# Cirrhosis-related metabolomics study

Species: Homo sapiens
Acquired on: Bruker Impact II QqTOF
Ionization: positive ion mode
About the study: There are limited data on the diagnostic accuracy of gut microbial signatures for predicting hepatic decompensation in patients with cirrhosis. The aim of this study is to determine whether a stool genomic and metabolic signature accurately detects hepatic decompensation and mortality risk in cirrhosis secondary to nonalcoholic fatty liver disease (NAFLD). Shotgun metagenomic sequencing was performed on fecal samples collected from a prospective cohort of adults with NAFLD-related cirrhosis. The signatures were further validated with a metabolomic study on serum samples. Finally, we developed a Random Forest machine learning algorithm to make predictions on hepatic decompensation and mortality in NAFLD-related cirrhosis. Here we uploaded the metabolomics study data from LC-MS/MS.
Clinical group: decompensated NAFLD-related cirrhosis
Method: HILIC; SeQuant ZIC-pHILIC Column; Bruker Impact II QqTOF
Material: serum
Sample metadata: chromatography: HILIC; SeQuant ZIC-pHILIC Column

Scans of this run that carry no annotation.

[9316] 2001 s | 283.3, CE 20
73.0 [999]

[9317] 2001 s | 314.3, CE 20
81.1 [284];
91.1 [999];
297.3 [221]

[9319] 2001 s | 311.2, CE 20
91.1 [999];
149.0 [262];
311.2 [247]

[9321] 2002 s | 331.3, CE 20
91.1 [999];
149.0 [453]

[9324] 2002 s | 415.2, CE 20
119.1 [999]

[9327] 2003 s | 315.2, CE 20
91.1 [999];
149.0 [304];
279.2 [283];
315.2 [429]

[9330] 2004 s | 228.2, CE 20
81.1 [670];
95.1 [999];
97.1 [513];
109.1 [632]

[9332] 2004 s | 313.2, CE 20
91.1 [999];
149.0 [362]

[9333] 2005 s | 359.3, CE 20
163.1 [999]

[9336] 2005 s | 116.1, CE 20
70.1 [358];
72.1 [999];
114.1 [142]

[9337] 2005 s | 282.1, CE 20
282.1 [999]

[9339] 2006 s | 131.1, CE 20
86.1 [999];
89.1 [151]

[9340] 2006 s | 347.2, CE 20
161.1 [999]

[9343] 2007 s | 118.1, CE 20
70.1 [276];
72.1 [999]

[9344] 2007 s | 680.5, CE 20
607.4 [206];
608.4 [128];
663.5 [999];
664.5 [479];
665.5 [102]

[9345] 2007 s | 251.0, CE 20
197.0 [519];
224.0 [999];
242.0 [835];
251.0 [366]

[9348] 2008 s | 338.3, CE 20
90.1 [999];
338.3 [551]

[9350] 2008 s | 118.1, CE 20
70.1 [158];
72.1 [999]

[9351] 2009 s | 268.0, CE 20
99.0 [114];
224.0 [515];
242.0 [513];
251.0 [999];
252.0 [300]

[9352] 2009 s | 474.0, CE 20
465.0 [911];
474.0 [999]

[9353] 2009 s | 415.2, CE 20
119.1 [999]

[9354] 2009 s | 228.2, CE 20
69.1 [397];
81.1 [511];
95.1 [999];
109.1 [616]

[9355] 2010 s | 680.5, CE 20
607.4 [166];
663.5 [999];
664.5 [469];
665.5 [95]

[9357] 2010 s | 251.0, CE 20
197.0 [647];
224.0 [999];
242.0 [937];
251.0 [468]

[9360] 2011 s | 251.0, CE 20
197.0 [692];
224.0 [999];
242.0 [988];
251.0 [469]

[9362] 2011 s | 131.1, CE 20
86.1 [999]

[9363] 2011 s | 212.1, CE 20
212.1 [999]

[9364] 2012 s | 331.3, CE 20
91.1 [999];
149.0 [722]

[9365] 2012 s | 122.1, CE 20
122.1 [999]

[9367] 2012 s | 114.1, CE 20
70.1 [901];
114.1 [999]

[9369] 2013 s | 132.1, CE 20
86.1 [999];
89.1 [162]

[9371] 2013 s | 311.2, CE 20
91.1 [999];
311.2 [275]

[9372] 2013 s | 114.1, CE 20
70.1 [890];
114.1 [999]

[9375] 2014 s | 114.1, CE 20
70.1 [664];
114.1 [999]

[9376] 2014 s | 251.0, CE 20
197.0 [591];
224.0 [999];
242.0 [956];
251.0 [369]

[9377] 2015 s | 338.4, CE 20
90.1 [999];
338.4 [910]

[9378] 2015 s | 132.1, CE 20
69.1 [235];
86.1 [999]

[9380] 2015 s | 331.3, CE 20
91.1 [999];
149.0 [372]

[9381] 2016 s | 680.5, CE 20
607.4 [179];
608.4 [83];
663.5 [999];
664.5 [500];
665.5 [162]

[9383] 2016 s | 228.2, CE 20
67.1 [375];
81.1 [360];
83.1 [340];
95.1 [999]

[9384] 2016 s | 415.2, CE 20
119.1 [999];
135.1 [340]

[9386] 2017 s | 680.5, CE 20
607.4 [216];
608.4 [93];
663.5 [999];
664.5 [495];
665.5 [122]

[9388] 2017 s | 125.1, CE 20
84.0 [999];
125.1 [891]

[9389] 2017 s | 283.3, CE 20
73.0 [999]

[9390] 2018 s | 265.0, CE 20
197.0 [164];
224.0 [613];
242.0 [722];
251.0 [999];
252.0 [300]

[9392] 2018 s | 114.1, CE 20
70.1 [999];
114.1 [692]

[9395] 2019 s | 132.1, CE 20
86.1 [999];
89.1 [210]

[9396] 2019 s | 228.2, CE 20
67.1 [606];
81.1 [615];
95.1 [999];
109.1 [861]

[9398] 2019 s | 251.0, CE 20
197.0 [622];
224.0 [839];
242.0 [999];
251.0 [575]

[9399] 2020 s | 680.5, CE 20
607.4 [250];
608.4 [105];
663.5 [999];
664.5 [575];
665.5 [151]

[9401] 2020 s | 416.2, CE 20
71.1 [234];
119.1 [999]

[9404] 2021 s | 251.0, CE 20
197.0 [623];
224.0 [999];
242.0 [974];
251.0 [574]

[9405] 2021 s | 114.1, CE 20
70.1 [646];
114.1 [999]

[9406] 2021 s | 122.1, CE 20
122.1 [999]

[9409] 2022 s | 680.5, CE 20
607.4 [195];
663.5 [999];
664.5 [467];
665.5 [129]

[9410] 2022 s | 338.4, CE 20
90.1 [884];
338.3 [999]

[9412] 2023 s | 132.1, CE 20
86.1 [999];
89.1 [262]

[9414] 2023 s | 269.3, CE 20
197.0 [121];
224.0 [450];
242.0 [400];
251.0 [999];
252.0 [171]

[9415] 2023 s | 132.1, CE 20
72.0 [181];
86.1 [999]

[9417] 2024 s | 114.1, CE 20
70.1 [999];
114.1 [659]

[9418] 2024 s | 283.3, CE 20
73.0 [999]

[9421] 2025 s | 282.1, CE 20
73.0 [701];
265.0 [561];
282.1 [999]

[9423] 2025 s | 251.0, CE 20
197.0 [562];
224.0 [999];
242.0 [860];
251.0 [416]

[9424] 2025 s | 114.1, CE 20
70.1 [818];
114.1 [999]

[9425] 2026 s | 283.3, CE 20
73.0 [999]

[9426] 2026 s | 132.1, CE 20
86.1 [999]

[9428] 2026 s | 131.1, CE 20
84.1 [164];
86.1 [999];
89.1 [159];
131.1 [172]

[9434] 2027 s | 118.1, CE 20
72.1 [999]

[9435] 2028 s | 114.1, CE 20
70.1 [999];
114.1 [955]

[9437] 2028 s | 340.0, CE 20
90.1 [999];
338.3 [691]

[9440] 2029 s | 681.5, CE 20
607.4 [211];
608.4 [105];
663.5 [999];
664.5 [497];
665.5 [108]

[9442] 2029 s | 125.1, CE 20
125.1 [999]

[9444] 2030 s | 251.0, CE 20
197.0 [689];
224.0 [999];
242.0 [751];
251.0 [535]

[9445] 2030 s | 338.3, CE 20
90.1 [872];
338.3 [999]

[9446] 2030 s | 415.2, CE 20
119.1 [999]

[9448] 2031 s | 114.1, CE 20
70.1 [630];
114.1 [999]

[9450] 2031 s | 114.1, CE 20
70.1 [545];
114.1 [999]

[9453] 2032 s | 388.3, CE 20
149.0 [999]

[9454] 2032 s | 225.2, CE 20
67.1 [799];
95.1 [908];
109.1 [999]

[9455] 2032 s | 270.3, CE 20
224.0 [566];
242.0 [522];
251.0 [999];
252.0 [352]

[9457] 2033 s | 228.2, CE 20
67.1 [605];
81.1 [349];
83.1 [490];
95.1 [999];
97.1 [359];
100.1 [369];
109.1 [504]

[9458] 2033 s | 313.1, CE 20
91.1 [999];
149.0 [254];
311.2 [222]

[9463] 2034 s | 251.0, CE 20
197.0 [571];
224.0 [999];
242.0 [697];
251.0 [454]

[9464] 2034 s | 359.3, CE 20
163.1 [999]

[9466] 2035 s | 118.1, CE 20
72.1 [999]

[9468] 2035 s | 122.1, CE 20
122.1 [999]

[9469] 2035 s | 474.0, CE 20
465.0 [824];
474.0 [999]

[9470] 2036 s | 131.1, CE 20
84.1 [234];
86.1 [999];
89.1 [188]

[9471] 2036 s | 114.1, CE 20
70.1 [601];
114.1 [999]

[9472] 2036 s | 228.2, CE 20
67.1 [371];
69.1 [319];
83.1 [332];
95.1 [999];
109.1 [313]

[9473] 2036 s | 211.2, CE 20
168.1 [999]

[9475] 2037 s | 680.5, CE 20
607.4 [174];
663.5 [999];
664.5 [426];
665.5 [124]

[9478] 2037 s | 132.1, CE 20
86.1 [999]

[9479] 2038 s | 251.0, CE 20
197.0 [628];
224.0 [999];
242.0 [734];
251.0 [644]

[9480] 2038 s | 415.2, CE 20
119.1 [999]

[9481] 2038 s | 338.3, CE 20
90.1 [503];
338.3 [999]

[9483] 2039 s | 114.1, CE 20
70.1 [999];
114.1 [984]

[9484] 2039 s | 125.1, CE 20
125.1 [999]

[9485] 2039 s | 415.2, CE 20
119.1 [999];
135.1 [236]

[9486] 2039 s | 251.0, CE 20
197.0 [466];
224.0 [999];
242.0 [631];
251.0 [425]

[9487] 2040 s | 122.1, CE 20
122.1 [999]

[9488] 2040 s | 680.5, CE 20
607.4 [194];
608.4 [102];
663.5 [999];
664.5 [419];
665.5 [157]

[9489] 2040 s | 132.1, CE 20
86.1 [999]

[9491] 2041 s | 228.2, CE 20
67.1 [373];
81.1 [466];
95.1 [999];
100.1 [361];
109.1 [390]

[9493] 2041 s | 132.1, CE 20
86.1 [999]

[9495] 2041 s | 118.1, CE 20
70.1 [129];
72.1 [999]

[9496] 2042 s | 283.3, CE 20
115.0 [999]

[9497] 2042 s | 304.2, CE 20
113.1 [999]

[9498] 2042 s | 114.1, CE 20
70.1 [999];
114.1 [846]

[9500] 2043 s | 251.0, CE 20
197.0 [877];
224.0 [999];
242.0 [810];
251.0 [619]

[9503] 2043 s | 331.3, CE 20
91.1 [999];
149.0 [272]

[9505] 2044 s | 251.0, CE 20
197.0 [512];
224.0 [989];
242.0 [999];
251.0 [590]

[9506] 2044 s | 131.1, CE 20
86.1 [999];
89.1 [187];
131.1 [179]

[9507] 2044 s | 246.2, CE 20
246.2 [999]

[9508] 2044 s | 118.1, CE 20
70.1 [141];
72.1 [999]

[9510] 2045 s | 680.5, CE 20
607.4 [269];
663.5 [999];
664.5 [474];
665.5 [108]

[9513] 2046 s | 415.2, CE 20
119.1 [999]

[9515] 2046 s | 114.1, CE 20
70.1 [999];
114.1 [955]
